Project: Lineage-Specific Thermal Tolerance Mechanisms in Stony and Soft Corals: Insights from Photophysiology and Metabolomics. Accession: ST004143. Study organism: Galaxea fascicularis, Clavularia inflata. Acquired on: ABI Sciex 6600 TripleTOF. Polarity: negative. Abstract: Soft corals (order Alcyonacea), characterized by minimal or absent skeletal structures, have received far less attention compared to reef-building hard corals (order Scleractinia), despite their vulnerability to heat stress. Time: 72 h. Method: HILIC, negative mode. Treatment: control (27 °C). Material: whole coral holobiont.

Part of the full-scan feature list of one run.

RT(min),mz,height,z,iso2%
2.49,798.540,6.9e3,1,59
2.49,595.243,6.3e3,-,-
2.49,537.487,4.5e3,-,-
2.49,383.206,4.3e3,-,-
2.49,591.220,3.4e3,-,-
2.49,629.223,3.3e3,-,-
2.49,230.140,3.3e3,-,-
2.49,413.180,2.7e3,-,-
2.49,369.226,2.7e3,-,-
2.49,355.116,2.4e3,-,-
2.49,232.024,2.3e3,-,-
2.49,253.990,2.2e3,-,-
2.49,681.349,1.8e3,-,-
2.51,1016.567,3.1e4,-,-
2.51,559.302,2.5e4,1,-
2.51,687.358,1.7e4,1,36
2.51,593.235,9.7e3,1,-
2.51,365.197,8.3e3,-,-
2.51,581.295,4.8e3,-,-
2.51,1083.554,3.9e3,1,-
2.51,273.117,3.7e3,-,-
2.51,884.577,3.0e3,-,-
2.51,671.523,2.8e3,-,-
2.51,674.505,2.7e3,-,-
2.51,513.271,2.6e3,-,-
2.51,411.236,1.9e3,-,-
2.52,214.398,1.8e4,3,-
2.52,323.099,1.6e4,-,-
2.52,367.212,1.3e4,1,-
2.52,846.599,9.2e3,-,-
2.52,467.281,7.4e3,1,-
2.52,509.457,7.1e3,1,-
2.52,547.241,6.7e3,-,-
2.52,283.121,6.6e3,-,-
2.52,467.409,6.4e3,-,-
2.52,476.188,5.7e3,1,-
2.52,273.997,4.6e3,-,-
2.52,373.103,4.5e3,-,-
2.52,387.191,4.1e3,-,-
2.52,688.524,3.5e3,-,-
